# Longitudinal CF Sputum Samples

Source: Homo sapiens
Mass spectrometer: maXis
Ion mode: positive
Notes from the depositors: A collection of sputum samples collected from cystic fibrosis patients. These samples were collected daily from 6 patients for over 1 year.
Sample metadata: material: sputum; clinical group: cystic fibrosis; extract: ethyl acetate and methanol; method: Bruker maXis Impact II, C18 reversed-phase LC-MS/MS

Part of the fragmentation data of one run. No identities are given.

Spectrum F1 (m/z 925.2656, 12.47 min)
223.063 32
281.052 14
295.098 9
299.064 30
300.066 14
301.064 9
341.013 10
355.070 97
356.067 43
357.070 16
359.030 25
361.025 10
371.098 100
372.093 19
373.084 31
429.085 67
430.088 35
431.088 20
445.115 24
446.119 42
922.004 60
923.016 13

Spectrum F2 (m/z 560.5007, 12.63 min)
111.085 4
137.036 3
137.069 5
153.091 3
163.148 4
165.088 4
169.095 5
181.080 3
184.130 3
237.148 3
261.188 3
272.148 3
293.205 4
295.160 4
307.146 3
319.106 3
339.176 4
405.273 3
405.332 4
448.344 3
557.493 4
560.504 100

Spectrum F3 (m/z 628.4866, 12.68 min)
123.064 6
137.056 9
186.034 5
195.098 9
197.079 6
211.090 6
237.099 6
292.085 5
301.158 6
311.145 10
313.161 7
323.144 6
345.110 6
350.199 5
357.057 6
385.315 6
397.223 5
425.212 5
560.499 100
561.509 61
562.522 6
573.458 7

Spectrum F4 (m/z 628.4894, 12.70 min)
164.081 6
195.099 6
197.107 8
209.076 5
221.147 7
223.065 7
224.054 5
239.100 5
263.189 6
295.129 6
297.091 5
299.056 13
309.160 9
369.197 6
371.194 7
387.172 6
411.266 8
429.094 6
485.296 5
560.499 100
561.505 39
562.512 8

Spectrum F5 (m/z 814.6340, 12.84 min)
146.982 18
184.074 100
185.077 11
207.997 23
209.127 3
297.166 3
308.304 3
337.272 4
605.549 14
606.565 3
627.531 10
628.532 8
751.519 6
753.516 3
757.520 3
758.511 4
759.524 6
810.591 6
810.642 3
811.608 16
812.553 5
812.610 7

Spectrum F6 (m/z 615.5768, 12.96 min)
153.050 9
181.084 14
183.062 19
189.103 14
218.110 9
235.205 13
250.117 9
251.125 13
255.118 10
293.147 17
306.151 9
318.190 10
328.177 8
333.203 14
337.195 9
339.179 10
346.151 8
349.153 9
482.230 10
545.353 8
613.516 10
615.578 100

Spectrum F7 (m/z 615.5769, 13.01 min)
111.095 6
112.012 8
123.040 22
139.067 8
195.100 10
209.117 7
253.142 11
255.118 8
309.108 6
309.166 8
323.143 9
338.213 8
339.122 7
417.258 7
457.425 7
480.296 7
504.333 7
556.459 7
613.330 9
613.436 8
613.555 7
615.574 100

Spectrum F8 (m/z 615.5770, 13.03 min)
121.065 9
123.047 6
125.018 6
137.055 5
137.083 5
145.022 6
195.099 8
297.137 8
301.133 5
324.176 6
331.084 5
353.155 10
359.221 5
368.214 7
372.205 6
503.368 5
543.379 7
549.294 5
595.500 5
613.327 7
613.555 13
615.573 100

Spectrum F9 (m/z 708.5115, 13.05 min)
182.132 5
184.074 28
219.096 7
223.094 5
239.127 5
248.153 5
327.178 5
367.212 5
439.197 8
495.264 62
495.357 8
496.272 26
551.327 88
552.327 27
553.359 5
607.388 100
608.398 31
609.388 8
663.450 66
664.461 24
665.469 16
687.433 5

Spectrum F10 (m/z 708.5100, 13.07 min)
181.089 4
184.070 19
184.136 3
399.197 4
439.207 7
440.203 5
495.267 66
496.269 22
497.265 6
551.263 3
551.326 100
552.327 45
553.333 16
565.555 3
607.389 98
608.396 40
609.392 8
663.450 85
664.457 41
665.453 7
665.506 3
687.436 5

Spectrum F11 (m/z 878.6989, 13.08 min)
86.095 12
146.982 11
184.074 100
185.078 23
213.113 20
215.128 15
216.124 12
217.067 8
217.104 51
671.625 8
751.521 9
808.580 26
809.587 10
810.587 25
811.596 13
817.606 17
818.610 17
819.629 8
820.628 9
875.679 9
876.679 32
878.691 70

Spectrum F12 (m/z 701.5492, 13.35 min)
135.118 3
149.134 3
184.072 100
185.076 6
279.268 4
337.272 28
338.279 6
339.290 17
340.293 3
364.260 12
563.546 2
701.550 3

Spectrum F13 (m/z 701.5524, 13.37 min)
184.073 100
185.073 5
266.285 3
279.269 4
337.273 19
338.276 4
339.289 13
340.291 4
364.262 4
561.528 2
563.539 3

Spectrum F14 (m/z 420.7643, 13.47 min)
91.057 22
100.985 25
189.006 22
226.936 33
259.078 21
263.868 28
267.961 24
283.117 22
295.122 22
295.958 25
310.938 22
312.033 36
329.179 29
333.147 40
335.165 100
336.174 41
337.178 48
351.161 34
353.180 53
355.186 58
357.242 29
378.917 25

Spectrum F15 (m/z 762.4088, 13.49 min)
120.082 12
171.108 9
184.072 100
184.120 7
185.077 10
195.038 7
218.113 10
246.108 16
274.094 8
420.317 7
577.516 13
604.535 7
605.539 8
619.609 14
687.353 7
719.540 7
751.997 8
757.400 10
760.583 36
760.754 8
760.811 9
762.403 7

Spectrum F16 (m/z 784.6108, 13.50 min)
104.051 6
159.088 6
171.115 7
184.073 100
185.079 9
186.089 8
215.135 7
229.126 12
243.132 10
257.122 8
283.135 6
337.276 12
339.286 15
340.298 8
363.178 7
446.343 8
603.531 12
605.538 10
615.345 8
643.588 6
755.728 5
777.559 5

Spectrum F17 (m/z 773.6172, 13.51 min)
120.080 11
136.074 7
184.073 100
185.077 9
339.296 10
340.286 7
527.249 7
540.877 6
591.571 7
592.578 8
633.576 9
679.368 7
724.565 6
744.109 6
745.018 7
758.438 7
769.587 7
770.419 12
770.643 8
771.286 7
771.387 7
773.627 17

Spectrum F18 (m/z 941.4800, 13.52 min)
209.078 40
278.902 53
605.548 100
606.554 49
700.503 54
707.352 41
772.229 48
789.122 56
795.159 57
801.889 41
811.328 46
818.065 72
840.809 39
856.101 39
868.886 39
871.381 49
879.427 40
916.224 41
936.839 79
938.224 40
938.446 53
939.471 41

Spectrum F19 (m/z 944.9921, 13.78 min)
135.002 25
167.036 43
173.082 38
181.090 53
295.115 23
314.941 38
552.081 27
575.910 25
588.308 24
613.978 26
661.872 26
671.532 27
678.928 24
703.888 34
711.890 46
757.753 27
773.927 52
795.614 26
816.795 32
850.128 24
871.923 24
944.995 100

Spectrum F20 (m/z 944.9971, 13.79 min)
135.001 21
194.093 17
454.415 24
553.884 25
563.766 20
621.472 23
629.926 26
637.110 35
652.359 25
661.334 22
662.746 27
705.729 18
719.850 19
728.783 20
756.705 20
758.428 25
781.177 23
838.890 18
865.450 25
922.029 39
927.124 23
944.992 100
